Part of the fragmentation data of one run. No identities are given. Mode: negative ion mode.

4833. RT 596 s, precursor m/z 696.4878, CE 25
# m/z intensidad
301.2269 0.48
242.2597 0.07
158.9745 0.88
118.0504 0.06
115.9197 1.00
112.9852 0.08
100.9328 0.10

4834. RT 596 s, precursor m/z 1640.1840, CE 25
# m/z intensidad
854.5901 0.04
830.5882 0.03
820.5868 0.02
794.5703 1.00
770.5706 0.97
508.3414 0.17
490.3334 0.03
307.2645 0.05
303.2328 0.93
301.2106 0.03
283.2643 0.63
281.2484 0.13
279.2328 0.82
259.2436 0.05
255.2331 0.03
224.0687 0.03
168.0425 0.05
88.2851 0.03
85.6184 0.04
78.9581 0.03

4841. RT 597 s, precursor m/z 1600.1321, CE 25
# m/z intensidad
790.5394 1.00
480.3098 0.12
462.2986 0.03
327.2326 0.71
301.2265 0.03
283.2694 0.40
283.2369 0.09
229.1960 0.03
196.0372 0.03
140.0111 0.04
87.8369 0.04
78.9577 0.02

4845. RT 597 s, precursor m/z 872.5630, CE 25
# m/z intensidad
770.5707 0.25
341.2407 0.10
279.2340 0.19
197.2214 0.10
128.9278 0.09
112.9846 0.97
87.0076 1.00

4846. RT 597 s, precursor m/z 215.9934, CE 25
# m/z intensidad
215.9932 1.00
144.0080 0.02

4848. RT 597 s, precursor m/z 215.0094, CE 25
# m/z intensidad
215.1272 0.01
215.0589 0.01
215.0481 0.01
215.0093 1.00
214.9610 0.01

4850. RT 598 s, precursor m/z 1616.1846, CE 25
# m/z intensidad
830.5935 0.05
770.5705 1.00
508.3409 0.06
283.2641 0.32
279.2329 0.97
85.6182 0.04

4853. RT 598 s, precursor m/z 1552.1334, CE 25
# m/z intensidad
767.5428 0.54
766.5403 0.56
481.3127 0.04
480.3107 0.10
462.2993 0.02
305.2477 0.02
304.2360 0.29
303.2328 1.00
301.2143 0.05
284.2678 0.12
283.2641 0.38
259.2434 0.06
196.0369 0.02
140.0109 0.03

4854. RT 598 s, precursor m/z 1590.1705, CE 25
# m/z intensidad
831.5943 0.05
830.5850 0.05
805.5800 0.03
804.5804 0.04
771.5750 0.64
770.5722 0.66
770.4207 0.04
745.5579 0.58
744.5553 0.70
508.3394 0.05
480.3094 0.04
301.2094 0.06
284.2676 0.08
283.2641 0.28
282.2519 0.22
281.2483 0.85
280.2359 0.28
279.2327 1.00
256.2366 0.07
255.2330 0.27
168.0433 0.05
82.7282 0.03

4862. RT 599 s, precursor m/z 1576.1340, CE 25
# m/z intensidad
791.5431 0.87
790.5397 0.93
481.3129 0.06
480.3091 0.19
462.2997 0.03
328.2365 0.33
327.2328 1.00
303.2334 0.02
284.2730 0.17
283.2696 0.60
283.2369 0.14
229.1954 0.05
196.0376 0.06
140.0109 0.07
87.9482 0.03
87.8368 0.03
78.9576 0.03

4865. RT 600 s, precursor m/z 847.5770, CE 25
# m/z intensidad
600.3698 0.28
447.8797 0.20
301.2138 1.00
279.2312 0.50
224.2159 0.18
194.1435 0.22
108.9761 0.21

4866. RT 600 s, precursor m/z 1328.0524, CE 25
# m/z intensidad
1087.0621 0.34
791.5430 1.00
790.5452 0.94
781.3215 0.37
693.5197 0.31
578.9669 0.35
570.9672 0.34
328.2379 0.44
327.2342 0.88
316.7086 0.38
301.2303 0.73
283.2661 0.44

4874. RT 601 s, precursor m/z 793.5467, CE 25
# m/z intensidad
793.5497 1.00
733.5591 0.70
482.3156 0.11
481.3123 0.10
332.2682 0.38
331.2640 0.46
330.2476 0.24
329.2419 0.49
328.2365 0.54
327.2334 0.25
303.2336 0.14
286.2745 0.06
285.2699 0.20
284.2668 0.40
283.2677 0.39
282.2518 0.13
281.2479 0.19
270.2518 0.32
269.2487 0.48
256.2362 0.20
255.2332 0.33
140.0106 0.09

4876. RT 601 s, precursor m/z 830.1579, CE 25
# m/z intensidad
770.5708 0.62
508.3398 0.06
283.2640 0.32
279.2328 1.00

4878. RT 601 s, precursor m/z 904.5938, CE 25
# m/z intensidad
904.5930 0.62
784.5491 0.04
742.5388 0.75
649.9555 0.03
644.1147 0.03
480.3094 0.04
462.3069 0.03
419.2604 0.08
301.2378 0.05
300.0683 0.03
283.2649 0.43
279.2330 1.00
228.1595 0.02
168.0493 0.03
152.9951 0.04
80.0444 0.03

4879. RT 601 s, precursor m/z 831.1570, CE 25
# m/z intensidad
771.5742 0.68
770.5704 0.13
509.3442 0.04
508.3418 0.05
284.2677 0.16
283.2642 0.32
280.2362 0.44
279.2329 1.00
168.0421 0.03

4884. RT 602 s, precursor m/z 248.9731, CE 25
# m/z intensidad
249.1497 0.01
249.0358 0.01
248.9730 1.00

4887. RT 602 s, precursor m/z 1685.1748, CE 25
# m/z intensidad
1037.6472 0.03
899.5923 0.06
771.5715 0.10
770.5688 0.09
618.7744 0.02
475.0300 0.03
303.2334 0.06
301.2077 0.06
283.2644 0.09
279.2317 0.11
258.5785 0.03
183.9973 0.02
167.1588 0.02
154.6263 0.02
153.3728 0.02
144.8994 0.02
114.4829 0.02
113.9872 0.04
112.9846 1.00
75.0636 0.02

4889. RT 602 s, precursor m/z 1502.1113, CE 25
# m/z intensidad
716.5243 0.79
452.2787 0.05
281.2485 1.00
255.2328 0.42
140.0111 0.02
79.6130 0.03

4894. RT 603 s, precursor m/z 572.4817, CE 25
# m/z intensidad
301.2050 1.00
258.8432 0.43
247.7509 0.39
116.1314 0.39

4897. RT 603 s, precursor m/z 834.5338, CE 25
# m/z intensidad
834.5251 0.12
774.5829 1.00
773.5767 0.14
772.5812 0.12
766.5368 0.19
747.4963 0.33
511.3508 0.06
437.2683 0.14
419.2569 0.34
327.2325 0.13
303.2328 0.35
301.2075 0.07
286.2736 0.10
285.2704 0.21
284.2678 0.26
283.2651 0.73
282.2427 0.24
281.2393 0.55
280.2361 0.83
279.2328 0.51
152.9949 0.20
78.9579 0.06

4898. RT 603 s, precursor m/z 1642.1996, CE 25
# m/z intensidad
1599.1001 0.04
968.5225 0.04
796.5823 0.48
795.5746 0.36
794.5745 0.16
772.5742 0.13
771.5740 0.36
770.5708 0.55
508.3407 0.09
309.2802 0.11
305.2458 0.04
304.2367 0.22
303.2324 0.34
301.2379 0.16
301.1968 0.05
284.2668 0.12
283.2642 0.42
281.2475 0.06
280.2368 0.19
279.2327 1.00
224.0682 0.05
168.0428 0.04

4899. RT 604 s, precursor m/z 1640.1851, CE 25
# m/z intensidad
854.5914 0.05
830.5965 0.03
795.5688 0.03
794.5709 1.00
793.6157 0.07
770.5717 0.91
508.3390 0.11
490.3246 0.03
403.8820 0.02
303.2331 0.79
301.2443 0.05
301.2074 0.04
283.2643 0.58
281.2491 0.03
279.2329 0.81
279.1984 0.04
259.2433 0.04
224.0693 0.03
168.0436 0.05
110.9611 0.02
88.2853 0.04
85.6190 0.03

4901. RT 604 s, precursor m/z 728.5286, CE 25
# m/z intensidad
728.5249 0.33
698.1505 0.03
566.5405 0.03
512.3753 0.03
466.2987 0.06
284.2675 0.10
283.2638 0.12
282.2525 0.03
281.2497 0.05
280.2363 0.27
279.2331 1.00
269.2480 0.22
216.0027 0.03
182.2103 0.03
168.0508 0.02
144.9033 0.03
110.9365 0.03
89.0234 0.04

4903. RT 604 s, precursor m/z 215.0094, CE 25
# m/z intensidad
215.1273 0.01
215.0577 0.01
215.0478 0.01
215.0092 1.00
214.9599 0.01

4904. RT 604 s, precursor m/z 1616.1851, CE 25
# m/z intensidad
831.5940 0.03
830.5946 0.03
771.5740 0.65
770.5706 0.70
509.3437 0.02
508.3405 0.05
284.2676 0.07
283.2639 0.32
280.2360 0.25
279.2327 1.00
168.0422 0.02
85.7296 0.02
85.6181 0.02

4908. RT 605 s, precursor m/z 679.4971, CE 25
# m/z intensidad
301.2417 1.00
301.2021 0.95
144.8977 0.44
105.0150 0.39

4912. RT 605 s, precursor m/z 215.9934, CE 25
# m/z intensidad
215.9930 1.00
144.0084 0.02

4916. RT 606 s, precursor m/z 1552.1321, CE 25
# m/z intensidad
766.5396 0.75
480.3097 0.10
303.2328 1.00
283.2642 0.40
259.2431 0.06
196.0374 0.02
140.0110 0.03
85.1701 0.03

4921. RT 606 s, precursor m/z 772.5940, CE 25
# m/z intensidad
726.5891 1.00
564.5363 0.69
510.3463 0.03
509.3449 0.03
308.2972 0.04
301.2393 0.02
285.2703 0.10
284.2676 0.26
283.2647 0.29
282.2505 0.02
281.2394 0.33
280.2361 0.76
279.2328 0.71
179.0553 0.07
168.0433 0.03
161.0449 0.04
143.0338 0.03
131.0337 0.02
119.0340 0.15
113.0235 0.10
101.0233 0.22
89.0232 0.21

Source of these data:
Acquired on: Thermo Q Exactive Plus Orbitrap
Study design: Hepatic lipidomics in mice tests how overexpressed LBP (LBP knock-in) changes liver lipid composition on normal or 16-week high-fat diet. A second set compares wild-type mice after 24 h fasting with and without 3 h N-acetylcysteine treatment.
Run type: pooled QC
Method: negative mode, reversed phase C18
Run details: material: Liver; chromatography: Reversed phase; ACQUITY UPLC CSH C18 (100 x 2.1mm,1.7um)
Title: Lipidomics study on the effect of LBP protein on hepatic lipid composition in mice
